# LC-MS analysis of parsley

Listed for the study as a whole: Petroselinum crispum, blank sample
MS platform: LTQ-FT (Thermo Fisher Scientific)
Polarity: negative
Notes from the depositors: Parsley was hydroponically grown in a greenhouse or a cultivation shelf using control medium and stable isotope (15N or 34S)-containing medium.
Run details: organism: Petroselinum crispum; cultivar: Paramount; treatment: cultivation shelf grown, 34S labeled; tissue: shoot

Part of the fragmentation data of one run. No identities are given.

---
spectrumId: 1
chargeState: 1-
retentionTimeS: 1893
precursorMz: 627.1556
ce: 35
masses: [507.1473, 387.2023, 417.2432, 489.2566, 447.2268, 609.2516, 519.2106, 277.1400, 537.2260, 449.2479]
heights: [100, 81, 39, 18, 12, 11, 9, 6, 5, 5]

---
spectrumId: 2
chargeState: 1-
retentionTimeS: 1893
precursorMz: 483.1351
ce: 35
masses: [439.2543, 275.0916]
heights: [100, 4]

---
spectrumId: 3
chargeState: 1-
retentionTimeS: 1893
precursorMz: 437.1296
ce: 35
masses: [391.1933]
heights: [100]

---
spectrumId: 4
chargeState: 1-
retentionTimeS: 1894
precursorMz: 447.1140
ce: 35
masses: [315.1189, 271.1431, 163.0848, 151.9266, 207.0672, 176.9529, 179.0880, 403.2363, 401.2716, 429.3173, 161.0493, 153.0141, 219.0828, 297.1472, 150.9836, 402.2823, 193.0587, 133.9926, 135.0260, 225.0769, 253.0513, 237.1000, 195.1389, 205.0259, 357.1511]
heights: [100, 57, 42, 41, 29, 27, 26, 23, 21, 21, 19, 17, 14, 13, 13, 11, 7, 6, 5, 5, 5, 5, 5, 5, 4]

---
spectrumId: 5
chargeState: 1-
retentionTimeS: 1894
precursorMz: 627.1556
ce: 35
masses: [507.1579, 387.1002, 417.1351, 508.2227, 388.1761, 489.2006, 447.2076, 418.2659, 609.2302, 519.2037, 537.2335, 490.3099, 449.2019, 277.1511, 610.2636]
heights: [100, 63, 31, 26, 23, 14, 10, 10, 8, 7, 6, 4, 4, 4, 4]

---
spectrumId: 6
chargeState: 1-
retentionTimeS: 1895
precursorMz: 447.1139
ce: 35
masses: [315.1248, 162.9646, 271.1208, 152.0613, 207.0678, 179.1092, 429.2487, 160.9093, 177.0449, 402.2458, 401.1322, 403.2837, 150.9721, 297.1685, 225.0586, 193.1391, 153.0243, 219.1480, 135.0721, 237.0937, 400.0798, 186.9928]
heights: [100, 51, 50, 48, 36, 33, 28, 25, 22, 20, 20, 18, 17, 13, 13, 11, 11, 9, 5, 5, 5, 4]

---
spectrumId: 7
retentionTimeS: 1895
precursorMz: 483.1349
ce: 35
masses: [439.3044, 275.1559]
heights: [100, 10]

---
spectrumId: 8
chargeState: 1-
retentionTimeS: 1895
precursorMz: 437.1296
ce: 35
masses: [391.2804]
heights: [100]

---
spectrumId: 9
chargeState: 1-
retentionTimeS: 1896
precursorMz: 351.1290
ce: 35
masses: [189.0948, 231.1126, 291.1271, 289.1696, 333.0578, 261.1894, 170.9313, 185.1216, 126.9789, 213.1353, 305.1370]
heights: [100, 21, 20, 14, 12, 7, 6, 5, 5, 4, 4]

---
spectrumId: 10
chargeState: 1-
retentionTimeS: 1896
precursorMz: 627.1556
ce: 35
masses: [507.1336, 387.1306, 417.2053, 508.2281, 388.2284, 489.2163, 447.1230, 609.2208, 519.1967, 537.2241, 418.1325, 449.3137]
heights: [100, 69, 35, 24, 17, 15, 11, 8, 7, 7, 6, 4]

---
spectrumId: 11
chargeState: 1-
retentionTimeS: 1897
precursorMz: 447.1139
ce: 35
masses: [315.2300, 151.9910, 163.0207, 271.1292, 403.2241, 401.2623, 179.0993, 207.0545, 177.0710, 160.9956, 297.1031, 151.0306, 429.3234, 402.3243, 219.0045, 152.9746, 174.9112, 400.1905, 193.0602, 237.1089, 279.1495, 205.0781, 186.9771, 189.0987]
heights: [100, 52, 49, 46, 29, 27, 26, 26, 25, 25, 20, 17, 16, 13, 12, 9, 9, 7, 6, 6, 5, 5, 4, 4]

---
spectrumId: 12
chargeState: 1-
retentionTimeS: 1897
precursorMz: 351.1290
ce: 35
masses: [189.1241, 231.0604, 291.1786, 333.1112, 289.0881, 170.9577, 261.1261, 126.9572]
heights: [100, 22, 18, 17, 14, 8, 5, 5]

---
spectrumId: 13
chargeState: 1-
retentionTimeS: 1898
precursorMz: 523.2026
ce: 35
masses: [477.2854, 505.4069, 461.5467, 343.1732, 437.2751, 469.5237]
heights: [100, 31, 8, 6, 5, 4]

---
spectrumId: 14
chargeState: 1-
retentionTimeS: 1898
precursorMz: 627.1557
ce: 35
masses: [507.1499, 387.1174, 508.1930, 417.1448, 388.2382, 447.2374, 489.2053, 609.2205, 418.2055, 519.2245, 490.2020, 537.2036, 610.1382, 397.2266, 448.2721]
heights: [100, 68, 38, 35, 21, 14, 12, 10, 10, 8, 8, 5, 5, 4, 4]

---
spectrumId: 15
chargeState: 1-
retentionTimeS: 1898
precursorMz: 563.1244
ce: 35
masses: [519.2872, 387.2177]
heights: [100, 5]

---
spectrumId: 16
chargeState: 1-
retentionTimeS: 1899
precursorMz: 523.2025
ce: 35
masses: [477.1906, 505.3102, 361.2243, 437.2895, 407.3324, 487.4192, 479.2008, 290.9977]
heights: [100, 31, 17, 12, 10, 8, 8, 6]

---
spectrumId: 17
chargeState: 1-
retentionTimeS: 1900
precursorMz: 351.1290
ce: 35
masses: [189.0547, 289.1848, 231.1367, 333.1114, 291.1955, 126.9685, 305.0959, 170.9883, 213.1065]
heights: [100, 28, 19, 19, 19, 7, 6, 6, 5]

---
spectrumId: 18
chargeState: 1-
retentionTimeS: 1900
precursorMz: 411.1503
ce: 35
masses: [365.2507, 279.2512]
heights: [100, 5]

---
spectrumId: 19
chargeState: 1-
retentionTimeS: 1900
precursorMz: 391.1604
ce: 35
masses: [308.1253, 346.3024, 161.0236, 348.2031, 290.1086, 161.9862, 236.1686, 272.1316]
heights: [100, 96, 9, 8, 6, 5, 4, 4]

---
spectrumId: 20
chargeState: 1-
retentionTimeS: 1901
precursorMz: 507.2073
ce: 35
masses: [461.2607, 387.1345]
heights: [100, 4]

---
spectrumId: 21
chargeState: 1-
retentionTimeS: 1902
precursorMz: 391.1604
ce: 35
masses: [347.1878, 308.1263]
heights: [100, 6]

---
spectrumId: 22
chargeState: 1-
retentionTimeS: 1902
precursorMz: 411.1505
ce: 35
masses: [365.1341, 393.2909]
heights: [100, 4]

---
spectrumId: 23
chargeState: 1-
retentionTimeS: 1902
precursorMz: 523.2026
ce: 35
masses: [477.2288, 505.3043, 487.2863, 400.2682, 391.2635, 407.1845, 479.1174, 489.2668]
heights: [100, 20, 11, 11, 8, 5, 5, 5]

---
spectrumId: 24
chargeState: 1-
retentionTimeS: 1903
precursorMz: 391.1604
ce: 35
masses: [346.2923, 308.1697, 161.0444, 374.2197, 179.1856]
heights: [100, 63, 9, 5, 4]

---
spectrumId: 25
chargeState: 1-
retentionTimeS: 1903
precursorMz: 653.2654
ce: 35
masses: [635.2149, 461.1465, 517.4327, 609.2114, 593.1386, 591.3506, 403.9113, 411.1114, 524.8061, 505.4889, 491.2217, 284.8431, 519.2596, 329.2155, 501.4274, 332.8400, 471.0959, 573.3702, 605.1227, 341.3250, 455.3051, 557.2036, 307.2654, 533.2806, 308.2650, 543.3100, 551.6752, 538.0920]
heights: [100, 41, 35, 32, 24, 23, 22, 22, 21, 17, 17, 16, 16, 14, 13, 12, 12, 11, 11, 10, 9, 7, 7, 6, 6, 6, 5, 5]

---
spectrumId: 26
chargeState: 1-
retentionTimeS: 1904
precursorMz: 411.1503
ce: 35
masses: [365.2091, 351.2363, 235.1231]
heights: [100, 6, 5]

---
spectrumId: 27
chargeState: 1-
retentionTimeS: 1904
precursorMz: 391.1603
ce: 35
masses: [347.2012, 346.3778, 308.1457, 179.0441]
heights: [100, 23, 5, 4]

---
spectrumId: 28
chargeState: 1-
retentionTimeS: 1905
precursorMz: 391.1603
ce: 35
masses: [346.1788, 308.0946, 345.1221, 160.9988, 161.9858]
heights: [100, 55, 12, 8, 6]

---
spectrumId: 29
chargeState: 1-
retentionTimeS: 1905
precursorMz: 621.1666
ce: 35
masses: [577.3553]
heights: [100]

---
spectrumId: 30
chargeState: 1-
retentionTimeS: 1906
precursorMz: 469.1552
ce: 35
masses: [337.2756, 425.0698, 423.2685, 451.3759, 293.2792, 160.9636, 157.0106, 409.2274, 307.2575, 345.2859, 389.3472, 385.3947, 422.3315, 306.3696]
heights: [100, 43, 40, 32, 28, 18, 16, 15, 9, 8, 8, 7, 4, 4]

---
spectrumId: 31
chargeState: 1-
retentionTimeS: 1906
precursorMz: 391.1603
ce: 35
masses: [347.2343, 346.2899, 179.0612]
heights: [100, 19, 4]

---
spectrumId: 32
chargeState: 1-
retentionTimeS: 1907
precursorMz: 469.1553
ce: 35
masses: [451.2529, 337.1869, 425.1849, 409.2927, 293.2669, 423.4466, 379.4286, 383.2182, 422.7628, 156.9870, 433.4101, 175.0487, 271.1595, 289.2350, 307.2013, 143.1004, 406.9872, 421.7585, 291.3283, 160.9335, 184.9704, 295.8442, 372.7972, 365.2791, 334.8134, 389.4649, 345.2916]
heights: [100, 95, 87, 50, 47, 32, 17, 16, 16, 15, 15, 14, 12, 12, 10, 9, 8, 7, 7, 6, 5, 5, 5, 5, 5, 5, 4]

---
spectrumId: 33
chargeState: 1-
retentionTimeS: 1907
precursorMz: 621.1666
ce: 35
masses: [577.3094]
heights: [100]

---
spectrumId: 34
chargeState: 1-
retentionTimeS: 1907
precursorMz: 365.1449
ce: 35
masses: [233.1293, 161.0475, 293.1535, 148.9642]
heights: [100, 17, 5, 5]

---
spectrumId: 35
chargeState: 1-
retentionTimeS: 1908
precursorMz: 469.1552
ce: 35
masses: [337.1960, 293.2546, 425.0185, 451.2182, 409.3398, 174.8233, 433.2782, 423.3829, 351.1926, 346.1268, 161.0462, 307.2070, 156.8763, 425.8023, 345.1552, 158.9611, 195.0819, 438.2708, 389.3158, 382.9035]
heights: [100, 74, 67, 49, 34, 26, 22, 15, 12, 11, 8, 7, 6, 6, 5, 5, 5, 5, 4, 4]

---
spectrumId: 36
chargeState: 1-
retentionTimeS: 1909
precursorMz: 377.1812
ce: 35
masses: [215.1281, 197.0955, 359.3023, 293.2052, 153.0554, 317.1855, 333.1315, 141.0163]
heights: [100, 28, 11, 7, 6, 6, 5, 4]

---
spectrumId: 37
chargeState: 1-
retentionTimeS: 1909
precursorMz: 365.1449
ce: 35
masses: [233.0592, 161.0869, 293.1199, 148.8834, 191.0762]
heights: [100, 17, 8, 6, 4]

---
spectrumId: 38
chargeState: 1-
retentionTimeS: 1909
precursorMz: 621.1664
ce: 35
masses: [577.3376]
heights: [100]

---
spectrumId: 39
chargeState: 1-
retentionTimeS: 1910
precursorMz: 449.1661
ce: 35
masses: [405.2775, 403.2264, 431.2064, 329.0403, 385.0487, 402.1930, 241.2105, 359.1223, 235.0807, 351.0960, 317.1216, 223.1790, 161.0564, 220.8837, 401.3286, 288.0718, 178.9775]
heights: [100, 90, 34, 30, 23, 12, 11, 8, 7, 7, 6, 6, 5, 5, 4, 4, 4]

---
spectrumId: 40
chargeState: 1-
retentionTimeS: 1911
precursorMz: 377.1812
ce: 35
masses: [215.1357, 197.0579, 152.9867, 331.3219, 140.9087, 359.1918, 341.1067, 293.2447, 303.2514]
heights: [100, 20, 13, 11, 7, 7, 6, 5, 4]

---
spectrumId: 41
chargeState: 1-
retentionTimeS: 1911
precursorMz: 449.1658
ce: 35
masses: [405.1212, 403.3614, 329.3058, 385.2102, 241.1561, 431.2863, 345.1837, 297.9236, 239.2517, 413.2738, 269.1819, 205.1942, 399.7239]
heights: [100, 60, 29, 21, 16, 9, 6, 5, 5, 5, 5, 4, 4]

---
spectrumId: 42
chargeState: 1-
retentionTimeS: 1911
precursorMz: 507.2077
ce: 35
masses: [461.2750]
heights: [100]

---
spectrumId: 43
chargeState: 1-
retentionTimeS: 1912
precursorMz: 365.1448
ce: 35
masses: [233.1681, 161.0362, 148.8152, 293.1420, 189.0888]
heights: [100, 15, 8, 7, 7]

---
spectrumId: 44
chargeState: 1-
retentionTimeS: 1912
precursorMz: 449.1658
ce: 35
masses: [405.1573, 345.1922, 335.3114, 433.3338]
heights: [100, 12, 9, 9]

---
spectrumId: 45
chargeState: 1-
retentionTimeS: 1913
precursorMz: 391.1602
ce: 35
masses: [345.1646, 161.0530]
heights: [100, 23]

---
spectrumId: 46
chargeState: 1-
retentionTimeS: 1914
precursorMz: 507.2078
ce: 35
masses: [461.2669]
heights: [100]

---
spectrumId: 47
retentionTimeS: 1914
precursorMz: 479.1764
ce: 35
masses: [419.2295, 420.2781, 193.0590, 337.2036, 235.0990, 363.1940, 461.3470]
heights: [100, 31, 19, 12, 9, 5, 5]

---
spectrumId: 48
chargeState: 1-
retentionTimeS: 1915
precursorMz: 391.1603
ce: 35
masses: [345.0816, 160.9400, 178.9901, 165.1110]
heights: [100, 28, 5, 4]

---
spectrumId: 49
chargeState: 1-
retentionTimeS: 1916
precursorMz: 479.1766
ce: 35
masses: [419.2179, 420.1792, 193.0529, 337.1365, 363.1985, 461.3133, 235.1143]
heights: [100, 23, 16, 10, 5, 5, 4]

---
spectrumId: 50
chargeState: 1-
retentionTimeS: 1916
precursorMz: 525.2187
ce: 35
masses: [479.3532, 507.3738, 465.2700, 335.1185, 403.2316, 349.1099, 156.8707, 175.0148, 489.3141, 481.0161, 187.1212, 451.1400, 443.0825]
heights: [100, 88, 38, 31, 25, 23, 19, 14, 10, 9, 9, 7, 4]

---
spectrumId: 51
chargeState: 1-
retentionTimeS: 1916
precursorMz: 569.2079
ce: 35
masses: [447.1315, 523.1063, 389.2263, 525.3023, 551.2720, 533.3505, 359.2053, 517.2116, 481.3669, 384.0673, 407.3417, 477.1969, 309.2700, 183.1062, 539.4767, 363.4045, 453.3810, 450.4213, 484.3477, 479.4239, 253.9643, 361.3074, 435.4695, 377.4565, 349.1699, 448.5393, 551.8947, 446.0999]
heights: [100, 78, 71, 63, 59, 33, 29, 22, 21, 20, 18, 18, 16, 15, 14, 14, 12, 11, 11, 10, 10, 10, 10, 9, 8, 8, 8, 7]
